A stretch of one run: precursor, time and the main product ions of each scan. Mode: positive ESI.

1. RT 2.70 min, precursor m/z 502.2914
# ProductMz | Height
124.075 | 12
137.059 | 22
178.085 | 10
187.102 | 12
194.052 | 10
230.155 | 10
235.145 | 21
236.069 | 9
236.123 | 36
244.100 | 10
250.146 | 12
269.938 | 10
281.982 | 9
307.201 | 15
308.206 | 12
340.133 | 10
459.154 | 9
475.165 | 10
476.196 | 10
485.194 | 10
500.277 | 17
502.288 | 100

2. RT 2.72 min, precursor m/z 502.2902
# ProductMz | Height
110.100 | 11
136.068 | 10
137.061 | 17
185.943 | 7
228.144 | 9
236.131 | 26
237.131 | 7
252.065 | 7
253.083 | 10
258.137 | 7
266.847 | 12
306.221 | 11
312.061 | 8
316.118 | 6
329.662 | 7
334.923 | 6
355.216 | 8
388.880 | 8
430.074 | 7
436.960 | 9
440.312 | 9
502.287 | 100

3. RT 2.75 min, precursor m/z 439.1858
# ProductMz | Height
191.020 | 9
201.055 | 54
206.120 | 12
215.137 | 21
221.055 | 10
237.032 | 9
254.767 | 11
256.063 | 24
265.048 | 13
276.211 | 9
282.087 | 12
294.216 | 9
296.101 | 10
298.107 | 10
315.075 | 9
323.092 | 24
324.094 | 10
356.217 | 9
394.168 | 9
422.157 | 10
423.148 | 11
439.190 | 100

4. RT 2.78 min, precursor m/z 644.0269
# ProductMz | Height
187.024 | 13
187.102 | 11
214.160 | 19
215.132 | 11
225.116 | 26
325.191 | 15
327.007 | 13
345.927 | 16
470.010 | 17
517.996 | 11
533.446 | 11
544.148 | 12
558.429 | 13
579.943 | 15
593.936 | 12
602.013 | 70
607.328 | 12
622.034 | 22
639.609 | 13
641.000 | 100
642.000 | 19
642.380 | 50

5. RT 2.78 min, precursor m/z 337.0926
# ProductMz | Height
124.076 | 40
152.072 | 42
174.894 | 52
201.007 | 42
212.925 | 40
220.904 | 38
223.088 | 35
226.943 | 52
229.134 | 35
236.973 | 44
248.893 | 35
255.052 | 46
265.944 | 52
304.871 | 46
310.062 | 54
312.240 | 67
316.163 | 52
329.133 | 52
329.160 | 50
331.217 | 100
332.151 | 48
335.145 | 58

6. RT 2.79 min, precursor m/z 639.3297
# ProductMz | Height
120.077 | 41
182.088 | 26
207.115 | 28
250.067 | 25
263.140 | 28
265.166 | 25
331.151 | 28
393.963 | 26
399.316 | 23
401.217 | 23
542.010 | 42
555.283 | 27
570.327 | 23
591.242 | 31
602.020 | 100
603.018 | 44
621.322 | 44
622.028 | 63
622.315 | 24
622.357 | 31
636.269 | 25
637.738 | 25

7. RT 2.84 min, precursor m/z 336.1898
# ProductMz | Height
86.061 | 55
86.095 | 93
120.082 | 85
140.015 | 56
171.033 | 40
203.000 | 31
214.014 | 40
223.103 | 35
227.082 | 38
233.165 | 100
261.165 | 89
265.047 | 58
266.048 | 60
268.044 | 89
292.961 | 42
309.043 | 60
324.085 | 58
328.930 | 53
329.150 | 38
330.084 | 36
331.184 | 49
334.331 | 55

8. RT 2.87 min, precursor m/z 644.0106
# ProductMz | Height
136.922 | 3
164.930 | 3
168.005 | 3
169.095 | 3
187.135 | 3
204.945 | 3
384.467 | 4
393.055 | 3
437.977 | 3
463.537 | 3
490.264 | 4
500.579 | 3
514.258 | 3
560.994 | 3
564.975 | 3
601.982 | 4
602.023 | 6
622.012 | 4
641.002 | 28
641.509 | 10
642.000 | 6
644.010 | 100

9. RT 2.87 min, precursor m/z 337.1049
# ProductMz | Height
136.066 | 5
148.074 | 5
158.075 | 4
160.037 | 4
185.075 | 8
193.065 | 5
195.125 | 6
207.095 | 5
208.976 | 6
219.058 | 5
224.941 | 5
233.157 | 5
243.160 | 7
244.974 | 8
250.981 | 5
288.921 | 7
296.031 | 6
304.174 | 8
312.947 | 6
331.216 | 12
335.196 | 16
337.104 | 100

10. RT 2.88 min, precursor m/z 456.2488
# ProductMz | Height
124.037 | 6
174.116 | 9
202.048 | 4
203.151 | 33
249.197 | 7
249.287 | 5
285.129 | 7
310.074 | 4
315.135 | 5
323.090 | 7
331.170 | 7
332.104 | 8
358.979 | 5
363.034 | 6
383.021 | 7
410.212 | 4
410.230 | 4
412.213 | 6
414.196 | 4
454.204 | 5
454.264 | 8
456.248 | 100

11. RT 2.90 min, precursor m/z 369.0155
# ProductMz | Height
141.078 | 85
164.043 | 73
198.936 | 73
215.061 | 65
226.920 | 69
243.919 | 60
243.944 | 58
246.958 | 100
247.977 | 58
248.980 | 60
252.099 | 79
257.235 | 60
262.803 | 62
271.931 | 69
283.942 | 73
307.965 | 60
336.073 | 65
338.062 | 77
339.013 | 67
339.994 | 60
348.994 | 71
353.070 | 73

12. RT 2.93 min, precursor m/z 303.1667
# ProductMz | Height
98.975 | 9
121.087 | 10
124.075 | 17
132.100 | 9
149.954 | 9
159.195 | 9
179.090 | 7
180.101 | 100
181.082 | 8
181.106 | 14
182.094 | 8
236.015 | 6
244.992 | 8
261.945 | 7
266.923 | 8
275.221 | 14
275.917 | 8
285.136 | 7
294.170 | 9
301.166 | 9
301.195 | 7
303.169 | 14

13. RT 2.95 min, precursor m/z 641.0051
# ProductMz | Height
130.064 | 10
212.917 | 9
216.089 | 10
238.969 | 11
247.111 | 9
263.138 | 14
311.106 | 10
318.808 | 10
338.092 | 10
345.976 | 9
354.308 | 11
464.241 | 9
487.004 | 9
527.161 | 13
529.139 | 12
533.081 | 11
546.996 | 9
582.000 | 16
602.019 | 39
602.986 | 10
637.951 | 12
641.009 | 100

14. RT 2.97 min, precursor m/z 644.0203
# ProductMz | Height
81.069 | 5
200.967 | 4
223.967 | 4
228.999 | 8
282.935 | 5
296.932 | 4
322.974 | 5
411.136 | 5
457.189 | 4
460.938 | 7
509.800 | 4
517.964 | 5
518.004 | 7
576.515 | 4
602.022 | 20
622.031 | 10
625.244 | 4
628.027 | 4
641.003 | 19
641.761 | 5
641.999 | 15
644.014 | 100

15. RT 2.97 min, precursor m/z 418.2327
# ProductMz | Height
97.062 | 7
114.054 | 7
124.073 | 8
149.028 | 7
149.075 | 7
162.093 | 12
180.101 | 100
181.107 | 8
193.096 | 8
207.115 | 14
236.133 | 8
281.844 | 9
285.204 | 8
294.156 | 40
301.153 | 29
302.152 | 8
303.174 | 57
304.167 | 9
337.206 | 8
388.028 | 9
407.039 | 7
418.233 | 22

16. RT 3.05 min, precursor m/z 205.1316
# ProductMz | Height
81.067 | 6
91.049 | 5
95.088 | 6
105.033 | 6
126.124 | 5
130.063 | 4
131.065 | 6
132.967 | 7
144.969 | 6
160.996 | 4
178.121 | 5
179.037 | 5
179.125 | 7
181.014 | 12
186.930 | 4
205.133 | 100

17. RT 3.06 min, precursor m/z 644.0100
# ProductMz | Height
155.108 | 5
204.975 | 3
212.910 | 3
246.916 | 2
256.055 | 3
394.693 | 3
402.079 | 3
406.066 | 3
437.085 | 3
484.109 | 3
546.910 | 3
562.600 | 3
592.616 | 3
602.029 | 13
604.052 | 3
622.033 | 3
624.026 | 3
627.230 | 2
641.002 | 19
641.505 | 8
642.476 | 3
644.012 | 100

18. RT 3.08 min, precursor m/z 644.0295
# ProductMz | Height
116.073 | 10
147.949 | 8
247.997 | 10
313.182 | 13
338.935 | 11
344.179 | 10
394.906 | 8
406.944 | 9
410.819 | 9
435.191 | 13
444.884 | 13
493.523 | 13
512.788 | 8
543.135 | 9
556.790 | 9
582.030 | 9
602.030 | 36
622.043 | 9
637.965 | 11
641.003 | 100
642.005 | 9
642.316 | 10

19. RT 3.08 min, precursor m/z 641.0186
# ProductMz | Height
113.063 | 45
131.956 | 42
185.090 | 37
223.974 | 36
254.929 | 45
302.110 | 45
318.024 | 40
329.165 | 36
331.945 | 36
367.007 | 38
392.100 | 38
411.930 | 45
469.425 | 45
490.936 | 41
504.960 | 34
541.993 | 34
570.888 | 34
582.011 | 100
602.019 | 77
603.020 | 51
608.545 | 38
638.379 | 40

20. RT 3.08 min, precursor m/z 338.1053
# ProductMz | Height
81.070 | 31
119.064 | 47
152.078 | 42
164.112 | 31
165.078 | 31
182.085 | 72
201.131 | 63
218.154 | 31
222.083 | 45
226.054 | 56
227.109 | 44
242.116 | 52
244.047 | 36
291.122 | 63
291.690 | 31
296.979 | 50
303.100 | 33
303.133 | 28
311.072 | 31
311.189 | 47
321.204 | 31
338.107 | 100

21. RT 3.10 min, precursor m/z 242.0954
# ProductMz | Height
83.025 | 10
84.961 | 6
137.061 | 23
146.994 | 6
179.003 | 4
179.067 | 7
183.073 | 7
187.087 | 8
188.057 | 8
192.070 | 8
198.002 | 6
198.020 | 5
205.079 | 5
207.064 | 7
211.077 | 6
211.995 | 5
216.006 | 6
219.071 | 5
230.093 | 8
236.000 | 5
237.992 | 7
242.096 | 100

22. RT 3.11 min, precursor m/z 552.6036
# ProductMz | Height
137.062 | 13
167.109 | 6
221.089 | 6
224.170 | 6
242.095 | 100
243.100 | 10
247.922 | 6
248.142 | 9
257.152 | 6
274.936 | 7
278.715 | 6
298.065 | 6
321.061 | 6
323.998 | 10
390.775 | 6
424.045 | 8
455.148 | 6
484.173 | 7
491.946 | 6
501.450 | 8
512.975 | 6
550.851 | 8

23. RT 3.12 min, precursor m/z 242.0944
# ProductMz | Height
113.084 | 6
132.979 | 4
137.063 | 11
154.992 | 5
169.019 | 4
170.054 | 5
178.987 | 6
181.083 | 7
182.080 | 9
192.022 | 5
197.010 | 16
199.942 | 7
206.940 | 5
211.073 | 4
212.077 | 6
215.075 | 6
225.183 | 5
227.065 | 4
233.029 | 4
237.135 | 6
239.029 | 5
242.094 | 100

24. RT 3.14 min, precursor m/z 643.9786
# ProductMz | Height
213.164 | 19
236.086 | 27
247.021 | 20
275.138 | 25
356.154 | 18
374.038 | 22
394.042 | 21
404.018 | 21
421.191 | 18
449.194 | 18
455.531 | 19
470.790 | 19
487.242 | 19
507.163 | 19
520.244 | 27
545.456 | 23
582.572 | 19
583.045 | 22
602.023 | 57
641.005 | 100
641.195 | 28
641.511 | 50

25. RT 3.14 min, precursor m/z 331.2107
# ProductMz | Height
149.057 | 6
156.076 | 10
181.009 | 8
194.950 | 6
197.009 | 7
199.085 | 7
216.975 | 6
220.893 | 8
230.901 | 7
240.180 | 6
243.159 | 7
251.155 | 8
254.204 | 7
265.190 | 6
274.146 | 7
289.268 | 7
295.182 | 6
308.898 | 7
310.142 | 6
313.183 | 6
329.195 | 28
331.211 | 100

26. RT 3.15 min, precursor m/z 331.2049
# ProductMz | Height
105.071 | 50
124.074 | 92
135.114 | 52
149.062 | 100
155.905 | 62
212.096 | 62
216.100 | 94
225.120 | 44
228.114 | 50
250.863 | 50
257.147 | 46
272.025 | 65
280.098 | 46
282.943 | 46
285.980 | 58
287.176 | 42
289.089 | 65
307.089 | 50
311.835 | 48
320.136 | 52
322.105 | 90
329.201 | 58

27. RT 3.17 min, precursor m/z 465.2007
# ProductMz | Height
116.074 | 10
162.919 | 5
165.101 | 7
177.118 | 6
202.149 | 5
219.042 | 5
230.922 | 5
258.005 | 7
265.143 | 5
280.051 | 8
283.052 | 5
285.923 | 6
299.153 | 7
341.099 | 5
354.003 | 6
358.910 | 5
359.248 | 5
373.275 | 5
424.225 | 7
458.030 | 7
462.307 | 5
465.203 | 100

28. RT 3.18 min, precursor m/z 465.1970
# ProductMz | Height
156.113 | 6
161.029 | 5
212.123 | 5
216.979 | 5
218.006 | 5
219.078 | 5
240.126 | 5
244.133 | 5
282.028 | 7
283.073 | 8
293.042 | 5
313.207 | 5
328.184 | 6
357.927 | 6
366.124 | 7
377.466 | 7
383.373 | 6
404.030 | 6
421.030 | 6
450.148 | 7
463.156 | 10
465.198 | 100

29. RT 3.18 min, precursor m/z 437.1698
# ProductMz | Height
101.116 | 11
253.843 | 17
265.180 | 10
283.145 | 10
290.052 | 11
297.022 | 11
304.676 | 15
312.135 | 10
318.056 | 14
335.189 | 11
348.085 | 12
349.069 | 13
364.691 | 10
377.056 | 11
378.099 | 100
379.101 | 28
393.974 | 12
417.854 | 10
420.143 | 25
422.037 | 12
431.065 | 10
437.175 | 66

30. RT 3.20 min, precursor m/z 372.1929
# ProductMz | Height
158.058 | 20
213.103 | 18
240.854 | 18
247.941 | 46
254.926 | 26
257.294 | 18
276.892 | 14
289.005 | 20
289.900 | 17
292.131 | 17
299.975 | 18
310.052 | 21
312.909 | 16
319.849 | 18
338.005 | 28
339.005 | 18
343.114 | 15
348.000 | 16
358.006 | 54
358.215 | 14
360.011 | 27
372.195 | 100

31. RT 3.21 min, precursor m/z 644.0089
# ProductMz | Height
124.086 | 6
142.997 | 6
164.140 | 6
221.045 | 8
229.104 | 6
263.904 | 5
279.110 | 7
286.063 | 5
349.004 | 6
373.130 | 6
495.666 | 6
552.925 | 5
597.264 | 5
602.027 | 24
604.087 | 7
622.031 | 17
640.921 | 6
640.999 | 31
641.041 | 8
641.408 | 9
641.506 | 21
644.012 | 100

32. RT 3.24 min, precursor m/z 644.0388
# ProductMz | Height
169.140 | 23
204.099 | 20
204.959 | 20
213.900 | 27
215.986 | 23
270.934 | 23
296.985 | 23
328.004 | 29
372.178 | 19
431.125 | 19
438.168 | 19
470.033 | 19
487.973 | 19
527.654 | 24
551.850 | 21
584.050 | 22
598.080 | 23
599.938 | 19
602.023 | 51
640.992 | 100
641.541 | 34
642.021 | 28

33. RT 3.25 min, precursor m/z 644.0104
# ProductMz | Height
119.054 | 3
152.115 | 3
254.922 | 2
321.210 | 2
353.967 | 2
428.077 | 2
465.677 | 3
477.023 | 2
477.981 | 2
501.992 | 2
509.435 | 2
522.420 | 3
545.293 | 3
582.049 | 2
587.201 | 2
602.025 | 11
640.902 | 3
640.947 | 3
641.006 | 24
641.506 | 9
642.278 | 3
644.010 | 100

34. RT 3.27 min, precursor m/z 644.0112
# ProductMz | Height
304.869 | 3
365.131 | 3
371.964 | 3
408.216 | 3
414.508 | 3
462.070 | 5
477.112 | 4
503.957 | 3
513.653 | 3
517.998 | 4
537.096 | 3
551.916 | 3
577.887 | 3
581.607 | 3
589.582 | 3
602.026 | 6
632.377 | 3
641.008 | 27
641.508 | 7
641.997 | 5
642.286 | 3
644.013 | 100

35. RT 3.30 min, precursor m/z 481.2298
# ProductMz | Height
139.087 | 9
143.085 | 9
157.102 | 9
171.119 | 8
195.078 | 9
225.038 | 8
227.928 | 11
237.152 | 9
265.157 | 16
314.122 | 13
315.904 | 10
335.276 | 9
340.205 | 9
369.025 | 9
378.286 | 8
378.911 | 11
386.902 | 8
398.830 | 13
400.090 | 16
417.015 | 9
472.689 | 9
481.236 | 100

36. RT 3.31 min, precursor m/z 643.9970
# ProductMz | Height
118.079 | 18
193.055 | 20
213.960 | 19
235.129 | 20
274.934 | 18
303.173 | 16
332.938 | 22
372.149 | 16
433.297 | 16
518.007 | 33
521.763 | 17
539.961 | 18
541.330 | 17
556.919 | 19
562.032 | 24
565.554 | 20
582.037 | 28
599.040 | 19
602.021 | 100
641.005 | 94
641.490 | 41
641.812 | 19

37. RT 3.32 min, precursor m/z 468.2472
# ProductMz | Height
150.057 | 15
203.815 | 9
206.853 | 8
211.125 | 33
217.116 | 8
253.193 | 10
283.154 | 9
285.162 | 29
294.094 | 13
298.148 | 11
323.090 | 9
343.165 | 19
344.173 | 100
348.945 | 8
357.088 | 11
376.393 | 8
392.068 | 9
399.239 | 8
434.952 | 10
466.197 | 12
466.236 | 10
468.247 | 49

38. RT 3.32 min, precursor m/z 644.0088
# ProductMz | Height
217.031 | 5
248.928 | 7
277.051 | 5
311.012 | 4
312.146 | 4
343.152 | 5
371.066 | 4
393.965 | 6
416.089 | 6
432.681 | 5
458.924 | 4
505.907 | 5
517.131 | 4
526.188 | 6
563.023 | 7
570.441 | 4
582.282 | 4
602.015 | 11
640.999 | 14
641.332 | 6
641.499 | 6
644.015 | 100

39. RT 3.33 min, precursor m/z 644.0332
# ProductMz | Height
155.085 | 15
167.943 | 13
185.175 | 15
206.084 | 14
273.002 | 17
287.968 | 17
393.889 | 14
399.125 | 15
479.577 | 15
518.004 | 17
520.002 | 26
523.022 | 21
561.027 | 16
564.686 | 14
582.006 | 22
602.025 | 47
603.025 | 14
619.013 | 15
634.729 | 16
634.871 | 13
640.999 | 100
641.515 | 14

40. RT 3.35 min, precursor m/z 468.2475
# ProductMz | Height
91.031 | 7
121.086 | 7
149.071 | 7
156.077 | 7
210.115 | 8
211.120 | 9
212.134 | 7
223.163 | 7
236.143 | 8
270.139 | 11
271.144 | 24
285.158 | 46
286.163 | 7
341.249 | 7
343.165 | 13
344.175 | 100
345.180 | 25
395.183 | 7
433.205 | 8
439.493 | 8
466.236 | 20
468.251 | 96

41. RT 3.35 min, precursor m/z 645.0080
# ProductMz | Height
187.105 | 35
201.092 | 41
227.105 | 41
294.050 | 62
396.982 | 39
422.228 | 42
430.440 | 42
455.128 | 44
459.000 | 39
465.304 | 37
496.062 | 37
537.713 | 45
543.739 | 38
544.531 | 45
559.106 | 35
583.492 | 39
588.903 | 34
590.757 | 35
605.366 | 35
634.641 | 35
643.260 | 84
645.017 | 100

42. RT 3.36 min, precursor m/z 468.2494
# ProductMz | Height
123.938 | 5
180.108 | 6
195.094 | 5
207.071 | 4
210.115 | 4
210.926 | 4
211.123 | 17
212.061 | 4
217.137 | 5
225.046 | 4
225.138 | 7
256.126 | 4
271.140 | 16
285.164 | 15
343.176 | 8
344.173 | 99
345.178 | 27
365.090 | 5
408.921 | 4
447.004 | 5
466.230 | 17
468.252 | 100

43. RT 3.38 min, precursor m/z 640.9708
# ProductMz | Height
184.107 | 39
189.137 | 46
212.121 | 54
323.906 | 39
337.107 | 39
392.220 | 39
435.000 | 39
453.992 | 57
466.140 | 39
478.882 | 39
486.103 | 42
516.139 | 45
529.602 | 52
534.765 | 43
549.103 | 52
559.262 | 58
562.011 | 54
602.029 | 100
603.018 | 40
622.042 | 58
637.632 | 48
638.324 | 45

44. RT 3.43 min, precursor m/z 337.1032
# ProductMz | Height
84.961 | 4
136.042 | 7
144.081 | 6
158.009 | 5
164.070 | 6
181.054 | 5
204.936 | 4
213.022 | 5
219.076 | 7
227.005 | 7
227.143 | 5
250.167 | 4
253.092 | 4
284.119 | 4
287.148 | 4
299.025 | 4
304.897 | 3
307.125 | 6
324.181 | 5
329.000 | 4
335.086 | 9
337.103 | 100

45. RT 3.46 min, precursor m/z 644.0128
# ProductMz | Height
166.082 | 4
206.085 | 3
312.955 | 3
325.182 | 3
367.818 | 3
395.168 | 3
403.146 | 4
459.495 | 3
468.030 | 3
478.020 | 3
510.094 | 3
521.985 | 3
548.074 | 3
567.047 | 3
582.956 | 3
594.024 | 3
602.013 | 9
635.315 | 3
641.007 | 12
641.508 | 4
642.009 | 4
644.011 | 100

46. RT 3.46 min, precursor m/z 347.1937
# ProductMz | Height
132.102 | 4
138.090 | 4
169.042 | 5
175.102 | 3
186.201 | 4
192.098 | 4
204.100 | 25
222.063 | 5
222.112 | 100
223.115 | 19
224.131 | 8
225.129 | 4
229.094 | 4
279.206 | 4
301.111 | 4
311.180 | 4
326.176 | 6
329.143 | 5
329.189 | 5
330.198 | 7
333.986 | 4
339.834 | 4

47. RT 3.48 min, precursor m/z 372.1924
# ProductMz | Height
99.012 | 24
138.986 | 24
170.117 | 22
171.103 | 19
187.090 | 100
241.100 | 20
247.930 | 27
247.960 | 19
263.066 | 19
297.989 | 43
333.881 | 20
338.003 | 34
338.969 | 18
339.008 | 22
348.011 | 35
348.728 | 18
353.957 | 18
355.007 | 24
358.005 | 37
360.000 | 40
367.166 | 31
372.189 | 32

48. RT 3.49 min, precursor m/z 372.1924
# ProductMz | Height
86.094 | 31
115.124 | 82
160.971 | 42
170.118 | 32
186.967 | 33
187.093 | 34
208.076 | 32
208.109 | 34
212.926 | 31
215.010 | 35
247.931 | 90
258.968 | 32
307.994 | 100
309.962 | 42
310.018 | 36
312.157 | 34
348.431 | 35
349.006 | 87
350.017 | 36
358.008 | 56
360.006 | 63
370.074 | 34

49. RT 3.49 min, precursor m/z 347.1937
# ProductMz | Height
123.080 | 8
144.081 | 11
145.027 | 4
151.061 | 5
158.106 | 5
162.094 | 8
168.098 | 4
174.048 | 5
175.104 | 5
181.108 | 4
192.096 | 4
196.114 | 6
204.103 | 28
205.108 | 9
210.943 | 5
220.094 | 4
222.112 | 100
223.114 | 14
258.150 | 6
269.145 | 5
313.105 | 4
329.167 | 7

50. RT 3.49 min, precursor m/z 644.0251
# ProductMz | Height
100.860 | 22
120.082 | 20
213.133 | 23
217.118 | 20
222.150 | 17
230.887 | 19
244.932 | 25
285.170 | 30
301.147 | 17
308.172 | 17
363.181 | 22
456.959 | 19
464.524 | 17
492.513 | 23
538.010 | 18
541.998 | 26
548.956 | 22
601.212 | 19
602.020 | 52
641.001 | 100
641.512 | 28
642.320 | 20

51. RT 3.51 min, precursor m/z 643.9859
# ProductMz | Height
281.187 | 13
284.835 | 15
313.834 | 13
359.129 | 12
368.176 | 12
379.921 | 16
392.849 | 12
430.694 | 16
437.984 | 12
496.268 | 15
517.053 | 13
518.794 | 12
522.381 | 13
527.547 | 18
540.005 | 14
580.162 | 15
602.054 | 18
603.052 | 14
640.251 | 13
641.008 | 100
641.371 | 14
641.495 | 27

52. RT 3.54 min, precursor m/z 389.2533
# ProductMz | Height
95.085 | 8
109.091 | 8
177.063 | 8
200.098 | 11
201.054 | 9
220.072 | 8
221.129 | 9
223.128 | 11
234.112 | 12
255.115 | 8
260.918 | 9
321.097 | 12
337.895 | 8
339.000 | 12
343.158 | 9
346.879 | 8
348.759 | 13
348.971 | 9
353.967 | 9
360.254 | 8
369.173 | 8
389.250 | 100

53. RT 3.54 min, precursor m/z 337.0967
# ProductMz | Height
124.077 | 55
135.024 | 41
166.085 | 59
181.031 | 59
195.094 | 43
213.103 | 34
230.917 | 40
242.870 | 38
250.929 | 36
253.074 | 62
254.987 | 41
269.056 | 52
278.070 | 43
282.011 | 38
285.054 | 53
292.005 | 60
294.133 | 36
319.306 | 40
319.966 | 34
321.231 | 64
323.796 | 34
331.219 | 100

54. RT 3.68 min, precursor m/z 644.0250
# ProductMz | Height
104.053 | 37
145.030 | 34
157.002 | 36
171.115 | 29
198.942 | 29
229.030 | 29
229.155 | 47
297.129 | 30
299.146 | 32
302.169 | 47
396.469 | 33
405.116 | 31
442.089 | 30
506.205 | 31
538.750 | 34
544.078 | 35
560.049 | 31
602.023 | 65
622.031 | 37
634.388 | 30
640.978 | 79
641.004 | 100

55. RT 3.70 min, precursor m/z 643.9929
# ProductMz | Height
175.020 | 24
179.951 | 29
237.204 | 26
317.920 | 24
323.160 | 25
347.162 | 26
380.233 | 29
432.327 | 27
435.712 | 40
458.162 | 24
461.971 | 26
476.094 | 33
486.288 | 30
503.892 | 25
523.379 | 28
534.301 | 29
540.463 | 29
582.030 | 31
598.908 | 27
602.014 | 100
641.009 | 56
641.512 | 29

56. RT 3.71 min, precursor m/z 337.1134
# ProductMz | Height
96.079 | 49
124.078 | 100
126.088 | 53
134.998 | 62
147.118 | 45
162.037 | 51
170.995 | 49
173.013 | 49
183.086 | 47
224.947 | 45
238.150 | 62
243.087 | 45
253.137 | 47
311.673 | 64
315.689 | 53
318.036 | 64
321.197 | 60
324.149 | 60
328.912 | 47
331.181 | 57
331.206 | 49
335.323 | 49

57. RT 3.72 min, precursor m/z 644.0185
# ProductMz | Height
125.022 | 3
248.138 | 3
288.919 | 3
303.668 | 3
329.154 | 3
356.924 | 3
397.974 | 3
403.120 | 3
405.149 | 3
517.655 | 3
546.118 | 3
563.018 | 3
569.680 | 3
577.175 | 3
601.811 | 3
602.025 | 7
609.234 | 3
626.897 | 3
637.974 | 4
640.998 | 24
642.305 | 3
644.010 | 100

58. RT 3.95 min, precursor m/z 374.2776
# ProductMz | Height
119.083 | 6
121.100 | 5
147.118 | 6
159.116 | 6
161.132 | 4
185.131 | 8
187.149 | 6
199.147 | 6
207.138 | 6
213.165 | 6
215.183 | 4
225.166 | 5
240.187 | 5
241.194 | 8
245.152 | 6
259.168 | 8
261.185 | 5
319.243 | 5
337.252 | 4
355.264 | 100
356.266 | 31
374.277 | 5

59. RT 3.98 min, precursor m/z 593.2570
# ProductMz | Height
299.145 | 4
323.680 | 4
343.105 | 4
343.167 | 100
344.171 | 15
345.172 | 6
395.233 | 6
411.216 | 4
413.242 | 7
431.249 | 4
466.234 | 5
467.234 | 6
493.196 | 5
510.189 | 5
511.200 | 19
512.214 | 4
529.161 | 5
529.211 | 18
548.105 | 4
590.297 | 8
591.208 | 4
591.314 | 54

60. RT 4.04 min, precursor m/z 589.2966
# ProductMz | Height
124.078 | 7
133.084 | 5
239.150 | 6
271.113 | 5
299.137 | 6
333.181 | 11
343.165 | 100
344.167 | 16
346.193 | 18
348.196 | 7
405.204 | 5
406.209 | 7
411.220 | 5
447.215 | 6
464.212 | 20
465.224 | 14
466.230 | 24
467.246 | 9
511.217 | 8
529.216 | 14
587.289 | 19
589.301 | 92

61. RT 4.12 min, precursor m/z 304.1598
# ProductMz | Height
85.030 | 8
124.078 | 13
125.083 | 15
148.075 | 100
149.083 | 10
150.095 | 19
161.066 | 8
162.114 | 8
166.096 | 22
169.181 | 10
180.102 | 9
193.124 | 7
206.059 | 8
223.099 | 7
231.148 | 10
243.162 | 15
252.123 | 9
253.133 | 12
271.127 | 13
273.159 | 37
291.163 | 9
299.136 | 9

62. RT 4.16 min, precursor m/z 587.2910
# ProductMz | Height
89.057 | 13
166.091 | 13
188.108 | 15
211.121 | 14
331.171 | 11
332.184 | 12
333.186 | 14
343.165 | 100
344.167 | 15
345.179 | 17
346.190 | 13
404.191 | 16
405.200 | 14
411.218 | 11
419.223 | 11
421.237 | 14
462.199 | 33
463.213 | 28
464.220 | 38
465.220 | 23
466.224 | 13
585.259 | 13

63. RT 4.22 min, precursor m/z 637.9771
# ProductMz | Height
80.055 | 26
87.044 | 21
89.059 | 84
117.097 | 16
124.079 | 38
133.085 | 100
146.087 | 23
166.089 | 71
177.113 | 82
188.101 | 55
220.101 | 15
221.138 | 26
232.127 | 17
236.140 | 15
254.139 | 23
265.169 | 22
276.160 | 37
301.159 | 45
345.183 | 23
634.341 | 16
634.970 | 38
635.347 | 17

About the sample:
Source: Homo sapiens
Mass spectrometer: impact
Extract: ethanol-water (9:1)
Time: day 2
Method: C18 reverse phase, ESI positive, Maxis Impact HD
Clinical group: healthy
Material: feces
Dataset: Malawi Legume Study
Keywords: Stool, metabolomics
MassIVE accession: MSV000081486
